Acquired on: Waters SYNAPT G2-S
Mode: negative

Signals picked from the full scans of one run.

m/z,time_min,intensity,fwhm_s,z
275.023,1.95,3.5e3,5,-
280.086,1.95,3.3e3,5,-
262.987,1.95,2.7e3,4,-
202.108,1.95,2.4e3,4,-
233.987,1.95,1.9e3,3,-
187.061,1.95,1.8e3,7,-
227.103,1.95,1.4e3,13,-
363.130,1.95,1.1e3,16,-
147.031,1.95,1.1e3,3,-
190.051,1.95,8.7e2,7,-
108.045,1.95,8.5e2,8,-
433.137,1.95,6.2e2,5,-
609.149,1.97,3.6e3,4,1
309.011,1.97,2.9e3,7,-
419.030,1.97,1.3e3,4,-
222.044,1.97,6.0e2,5,-
603.103,1.97,4.8e2,10,-
593.154,1.99,2.9e3,3,-
135.045,1.99,2.8e3,4,-
188.093,1.99,2.8e3,3,-
399.094,1.99,2.5e3,3,-
193.035,1.99,1.9e3,8,-
176.986,1.99,1.9e3,6,-
189.386,1.99,1.3e3,4,-
333.119,1.99,1.3e3,9,-
393.087,1.99,5.0e2,6,-
306.102,2.00,4.0e3,5,-
419.193,2.00,2.1e3,7,-
403.199,2.00,2.0e3,4,-
149.027,2.00,1.9e3,3,-
244.976,2.00,1.8e3,7,-
417.104,2.00,1.3e3,5,-
319.102,2.00,8.9e2,5,-
165.019,2.00,6.8e2,10,-
395.099,2.00,4.4e2,5,-
215.997,2.02,3.5e3,4,-
337.150,2.02,2.7e3,7,-
189.077,2.02,2.4e3,8,-
243.033,2.02,1.9e3,5,-
343.103,2.02,1.8e3,6,-
361.114,2.02,1.6e3,10,-
162.022,2.02,1.5e3,5,-
200.986,2.02,1.4e3,8,-
233.103,2.02,1.3e3,6,-
543.046,2.02,1.0e3,5,-
252.979,2.02,1.0e3,9,-
215.092,2.02,6.9e2,8,-
641.137,2.02,5.1e2,7,-
415.162,2.05,4.1e3,7,1
230.013,2.05,3.7e3,5,-
417.177,2.05,3.7e3,7,1
389.182,2.05,3.6e3,8,-
252.088,2.05,2.6e3,5,-
355.106,2.05,2.6e3,6,-
217.108,2.05,2.5e3,6,-
209.030,2.05,2.4e3,5,-
431.157,2.05,2.1e3,5,-
220.063,2.05,2.0e3,8,-
492.191,2.05,1.8e3,4,-
463.088,2.05,1.8e3,5,-
178.984,2.05,1.7e3,5,-
377.146,2.05,1.7e3,20,-
607.130,2.05,1.4e3,4,-
288.092,2.05,1.3e3,6,-
348.113,2.05,1.3e3,8,-
318.066,2.05,1.2e3,10,-
231.087,2.05,1.2e3,4,-
353.090,2.05,1.1e3,6,-
219.124,2.05,1.0e3,8,-
190.018,2.05,8.4e2,28,-
361.151,2.05,7.4e2,10,-
715.232,2.05,7.0e2,9,-
333.010,2.05,6.6e2,7,-
174.056,2.05,3.5e2,7,-
167.071,2.07,4.4e3,5,-
457.184,2.07,4.2e3,5,-
445.079,2.07,3.8e3,6,-
190.054,2.07,3.6e3,3,-
263.005,2.07,3.1e3,6,-
228.088,2.07,3.1e3,9,-
325.094,2.07,3.0e3,3,-
783.162,2.07,2.8e3,8,-
269.045,2.07,2.6e3,6,-
297.097,2.07,1.2e3,4,-
338.128,2.07,1.2e3,7,-
261.044,2.07,1.2e3,4,-
103.003,2.07,1.0e3,7,-
209.045,2.07,8.4e2,4,-
213.077,2.07,8.0e2,5,-
129.019,2.07,5.0e2,6,-
333.029,2.08,4.5e3,6,-
149.061,2.08,3.4e3,3,-
229.018,2.08,2.8e3,7,-
290.071,2.08,2.8e3,7,-
133.029,2.08,2.3e3,3,-
256.976,2.08,2.1e3,5,-
387.130,2.08,1.8e3,5,-
289.002,2.08,1.4e3,11,-
637.105,2.08,1.2e3,6,-
290.034,2.08,8.8e2,7,-
